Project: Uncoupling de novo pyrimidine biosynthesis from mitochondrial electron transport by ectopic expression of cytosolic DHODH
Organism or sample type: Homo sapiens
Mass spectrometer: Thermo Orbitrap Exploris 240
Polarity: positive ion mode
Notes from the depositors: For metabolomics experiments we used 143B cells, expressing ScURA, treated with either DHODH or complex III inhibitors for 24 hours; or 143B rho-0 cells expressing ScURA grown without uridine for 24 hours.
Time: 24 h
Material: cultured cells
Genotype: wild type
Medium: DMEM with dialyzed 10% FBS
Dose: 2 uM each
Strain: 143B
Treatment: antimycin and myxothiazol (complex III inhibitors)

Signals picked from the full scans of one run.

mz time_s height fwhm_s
226.927 861 4.5e5 16
226.905 861 3.4e5 10
128.963 861 2.1e5 15
298.923 861 1.7e5 6
128.973 861 1.6e5 7
782.308 861 1.5e5 6
155.154 861 1.4e5 127
217.105 861 4.3e5 15
62.980 861 2.4e5 9
504.805 861 1.9e5 7
314.896 861 1.9e5 6
210.943 861 1.8e5 8
171.063 861 1.7e5 18
644.792 861 1.5e5 8
77.643 861 1.5e5 8
128.949 862 5.5e5 11
234.908 862 3.8e5 9
234.930 862 3.4e5 23
274.926 862 3.1e5 6
332.869 862 2.8e5 14
201.073 862 2.8e5 21
824.798 862 2.6e5 21
209.942 862 2.2e5 14
245.099 862 1.9e5 24
551.840 862 1.7e5 9
111.712 862 1.6e5 7
234.910 863 1.3e6 13
85.221 863 3.0e5 4
765.742 863 2.9e5 20
398.841 863 2.8e5 19
560.810 863 2.4e5 16
128.945 863 1.9e5 13
635.322 864 4.9e5 12
542.321 864 3.3e5 19
455.865 864 2.6e5 19
318.888 864 2.5e5 14
315.906 864 2.2e5 23
531.330 864 2.2e5 10
684.811 864 1.9e5 15
382.905 864 1.6e5 10
593.832 865 1.1e6 20
292.921 865 5.3e5 14
740.816 865 3.9e5 6
748.832 865 2.5e5 13
142.967 865 2.3e5 25
614.828 865 1.9e5 8
274.902 866 1.2e6 9
61.423 866 1.1e6 9
527.887 866 8.4e5 19
212.936 866 7.2e5 26
168.941 866 6.2e5 16
613.340 866 6.1e5 16
65.870 866 5.5e5 12
106.972 866 5.3e5 27
616.815 866 4.2e5 15
646.313 866 4.2e5 17
466.887 866 3.9e5 23
675.841 866 3.7e5 17
699.295 866 2.5e5 17
584.312 866 2.3e5 8
592.790 866 1.5e5 4
100.721 866 1.2e5 12
464.857 867 1.3e6 22
870.704 867 7.8e5 18
624.331 867 7.7e5 9
358.918 867 7.2e5 26
234.928 867 6.8e5 24
792.296 867 6.5e5 14
593.807 867 5.4e5 19
75.201 867 4.7e5 11
60.985 867 4.4e5 13
773.758 867 3.7e5 24
82.090 867 2.9e5 15
168.952 867 2.9e5 16
626.291 867 2.8e5 12
897.758 867 2.3e5 18
637.295 867 2.1e5 6
422.871 867 1.6e5 17
625.803 868 1.3e6 17
823.296 868 9.7e5 19
488.844 868 8.2e5 19
666.322 868 7.3e5 19
68.728 868 6.3e5 26
835.758 868 5.9e5 11
761.296 868 5.5e5 9
102.974 868 5.4e5 15
845.779 868 4.5e5 16
615.313 868 4.3e5 12
562.331 868 3.6e5 18
795.739 868 3.6e5 8
248.931 868 3.5e5 18
297.921 868 3.2e5 25
380.891 868 3.2e5 6
668.295 868 3.2e5 19
710.286 868 2.6e5 19
696.851 868 2.5e5 21
413.861 868 2.3e5 5
128.974 868 2.0e5 7
121.710 868 1.4e5 8
74.982 868 1.2e5 9
678.770 869 1.2e6 15
875.776 869 1.2e6 17
677.815 869 1.1e6 20
590.857 869 1.0e6 17
739.314 869 9.6e5 19
854.296 869 8.8e5 17
497.856 869 8.3e5 19
594.802 869 8.2e5 18
655.331 869 7.4e5 16
72.759 869 5.8e5 21
644.340 869 5.6e5 19
877.747 869 5.5e5 14
697.823 869 5.0e5 19
750.805 869 4.9e5 14
656.834 869 4.9e5 23
890.700 869 4.6e5 10
532.833 869 4.3e5 17
519.825 869 4.0e5 9
604.322 869 4.0e5 9
856.269 869 3.3e5 9
186.956 869 3.2e5 23
802.815 869 3.2e5 16
393.864 869 2.2e5 7
106.216 869 1.7e5 19
84.314 869 1.4e5 12
83.312 869 1.4e5 8
855.767 870 1.1e6 18
740.785 870 1.0e6 18
499.828 870 9.9e5 13
526.832 870 7.8e5 17
815.748 870 6.9e5 19
677.313 870 6.2e5 17
885.797 870 6.0e5 12
865.287 870 5.7e5 19
866.732 870 5.5e5 19
803.287 870 5.5e5 16
621.857 870 5.3e5 11
678.785 870 4.9e5 21
68.312 870 4.6e5 10
873.804 870 4.4e5 19
659.277 870 4.0e5 18
859.712 870 3.8e5 14
73.197 870 3.7e5 19
732.255 870 3.4e5 6
571.349 870 3.1e5 20
785.237 870 2.3e5 13
517.865 870 2.2e5 16
540.849 870 1.8e5 10
538.828 870 1.4e5 5
84.971 870 1.3e5 10
813.776 871 1.4e6 16
234.910 871 1.4e6 25
717.833 871 1.2e6 19
731.752 871 1.2e6 14
895.786 871 1.0e6 17
274.900 871 1.0e6 23
686.332 871 1.0e6 15
719.304 871 8.4e5 5
762.766 871 8.0e5 13
488.869 871 7.0e5 19
340.868 871 6.7e5 22
834.287 871 6.4e5 10
837.716 871 5.9e5 12
593.331 871 5.7e5 10
647.784 871 4.0e5 10
446.826 871 3.8e5 22
85.221 871 3.4e5 7
876.278 871 3.3e5 17
848.722 871 3.3e5 19
77.644 871 2.8e5 11
722.781 871 2.4e5 7
111.712 871 2.1e5 5
68.093 871 2.0e5 13
77.425 871 1.8e5 16
269.209 871 1.7e5 6
79.725 871 1.6e5 17
84.533 871 1.5e5 18
771.785 872 1.3e6 19
817.721 872 8.2e5 19
717.332 872 7.5e5 17
843.305 872 7.4e5 14
317.916 872 7.4e5 13
886.768 872 6.7e5 18
750.305 872 6.6e5 16
226.925 872 5.5e5 18
340.893 872 5.3e5 23
678.815 872 4.6e5 14
423.880 872 4.3e5 18
783.779 872 4.3e5 19
79.648 872 4.2e5 18
814.278 872 4.1e5 7
888.740 872 3.7e5 19
805.761 872 3.6e5 19
602.850 872 3.6e5 17
772.286 872 3.1e5 17
730.796 872 2.9e5 17
399.889 872 2.9e5 12
105.988 872 2.8e5 12
95.219 872 2.6e5 17
185.115 872 1.8e5 6
71.538 872 1.6e5 10
583.811 873 1.4e6 19
826.740 873 1.4e6 20
448.851 873 1.2e6 23
770.314 873 1.1e6 15
274.920 873 1.1e6 25
751.776 873 9.2e5 17
793.767 873 8.2e5 16
862.813 873 8.0e5 20
747.830 873 7.8e5 18
615.814 873 7.8e5 20
663.848 873 7.2e5 11
477.847 873 7.1e5 13
885.296 873 6.3e5 11
675.341 873 5.2e5 19
695.852 873 4.8e5 18
700.767 873 4.6e5 11
357.909 873 4.3e5 16
70.755 873 3.9e5 16
173.078 873 3.7e5 33
340.861 873 3.4e5 7
846.749 873 3.3e5 13
463.873 873 3.1e5 11
818.223 873 3.0e5 5
488.836 873 3.0e5 7
382.905 873 2.6e5 11
584.312 873 2.6e5 7
128.973 873 2.5e5 17
447.348 873 2.1e5 10
68.727 873 2.0e5 25
706.341 873 2.0e5 15
86.756 873 1.8e5 8
64.649 873 1.6e5 10
80.086 873 1.5e5 18
382.879 873 1.3e6 23
812.305 873 1.3e6 18
274.902 873 1.0e6 6
559.856 873 9.5e5 20
784.734 873 8.4e5 14
426.869 873 8.1e5 23
866.758 873 8.1e5 17
340.896 873 6.7e5 23
582.340 873 6.5e5 19
572.820 873 6.5e5 15
812.806 873 6.3e5 19
65.870 873 6.2e5 12
594.834 873 5.5e5 19
168.951 873 5.4e5 23
688.304 873 5.2e5 8
75.201 873 5.2e5 7
435.855 873 5.2e5 21
68.312 873 4.7e5 8
635.823 873 4.3e5 15
540.349 873 4.0e5 16
712.259 873 4.0e5 14
251.944 873 3.8e5 13
803.787 873 3.6e5 14
657.304 873 2.9e5 18
454.845 873 2.8e5 10
855.298 873 2.6e5 6
128.933 873 2.4e5 25
401.898 873 2.4e5 19
127.969 873 2.2e5 7
80.869 873 2.2e5 18
728.323 874 1.4e6 16
801.314 874 1.2e6 12
709.784 874 1.2e6 19
705.839 874 1.1e6 15
528.856 874 9.7e5 14
759.323 874 9.2e5 15
63.428 874 8.0e5 19
789.822 874 7.7e5 12
466.855 874 7.3e5 17
689.775 874 6.5e5 18
602.349 874 6.4e5 7
70.317 874 5.2e5 23
606.295 874 4.9e5 6
504.849 874 4.0e5 22
721.779 874 3.7e5 24
65.867 874 3.5e5 19
779.834 874 3.5e5 22
381.904 874 3.3e5 16
509.348 874 3.1e5 11
91.422 874 2.6e5 18
520.339 874 2.4e5 19
730.295 874 2.3e5 17
85.535 874 2.2e5 17
122.058 874 2.0e5 14
94.866 874 1.9e5 10
90.201 874 1.9e5 18
73.980 874 1.7e5 7
79.725 874 1.6e5 4
77.205 874 1.6e5 20
67.874 874 1.4e5 11
572.807 875 8.3e5 13
824.767 875 7.5e5 20
466.843 875 7.4e5 20
442.901 875 6.6e5 22
320.904 875 6.4e5 24
845.278 875 5.6e5 8
718.834 875 4.6e5 23
442.875 875 4.6e5 22
761.797 875 4.5e5 19
611.869 875 4.4e5 9
60.985 875 4.4e5 8
633.349 875 4.2e5 9
896.287 875 3.5e5 12
85.221 875 3.3e5 8
886.797 875 3.3e5 12
827.743 875 2.9e5 17
88.979 875 2.9e5 19
753.748 875 2.8e5 11
765.241 875 2.5e5 12
699.771 875 2.5e5 18
111.712 875 2.2e5 7
197.115 875 1.4e5 10
274.918 876 1.3e6 24
697.323 876 1.1e6 18
781.305 876 9.5e5 18
708.313 876 9.3e5 14
554.815 876 9.0e5 21
831.812 876 7.8e5 14
531.832 876 7.3e5 21
128.948 876 6.2e5 11
168.941 876 5.2e5 17
528.888 876 4.4e5 22
551.340 876 3.9e5 13
792.796 876 3.2e5 18
70.755 876 3.1e5 5
77.644 876 2.8e5 6
274.894 876 2.5e5 6
633.776 876 2.5e5 6
274.930 876 2.0e5 20
128.974 876 1.9e5 7
799.780 877 6.8e5 4
536.843 877 1.7e5 9
370.863 877 1.6e5 8
128.957 878 1.4e6 8
168.942 878 6.0e5 8
726.792 878 5.1e5 10
631.816 878 4.8e5 7
763.269 878 2.9e5 5
719.744 878 2.7e5 6
737.781 878 2.3e5 6
728.767 878 2.2e5 9
766.808 879 9.1e5 6
693.817 879 8.8e5 6
673.808 879 8.1e5 5
861.782 879 7.0e5 6
704.808 879 6.9e5 6
724.817 879 5.9e5 6
662.816 879 5.7e5 7
715.799 879 5.3e5 6
850.790 879 4.9e5 6
622.798 879 4.7e5 6
558.825 879 4.0e5 5
653.798 879 2.8e5 4
713.826 879 2.2e5 5
735.808 880 9.5e5 6
777.799 880 8.5e5 6
788.790 880 7.5e5 6
819.790 880 7.4e5 7
746.799 880 6.6e5 7
651.826 880 6.4e5 6
808.800 880 5.9e5 7
642.808 880 5.9e5 6
757.790 880 5.9e5 6
780.714 880 5.6e5 5
830.781 880 5.4e5 6
684.798 880 4.4e5 6
613.780 880 4.2e5 6
611.807 880 4.0e5 6
768.781 880 3.6e5 5
892.782 880 3.3e5 5
633.792 880 3.1e5 7
695.790 880 3.1e5 6
872.773 880 3.0e5 5
810.773 880 3.0e5 6
852.763 880 2.5e5 5
666.762 880 2.3e5 9
348.881 880 2.3e5 9
675.783 880 2.0e5 9
801.756 880 1.9e5 9
790.765 880 1.8e5 9
754.786 881 1.1e6 7
674.749 881 9.8e5 7
714.767 881 9.6e5 7
682.826 881 7.0e5 6
710.822 881 6.1e5 7
589.825 881 5.7e5 8
620.825 881 4.9e5 6
600.816 881 4.7e5 6
798.751 881 4.7e5 7
776.768 881 4.4e5 6
640.835 881 4.2e5 7
609.834 881 4.0e5 9
743.795 881 3.9e5 6
549.807 881 3.7e5 6
794.804 881 3.7e5 7
723.786 881 3.5e5 4
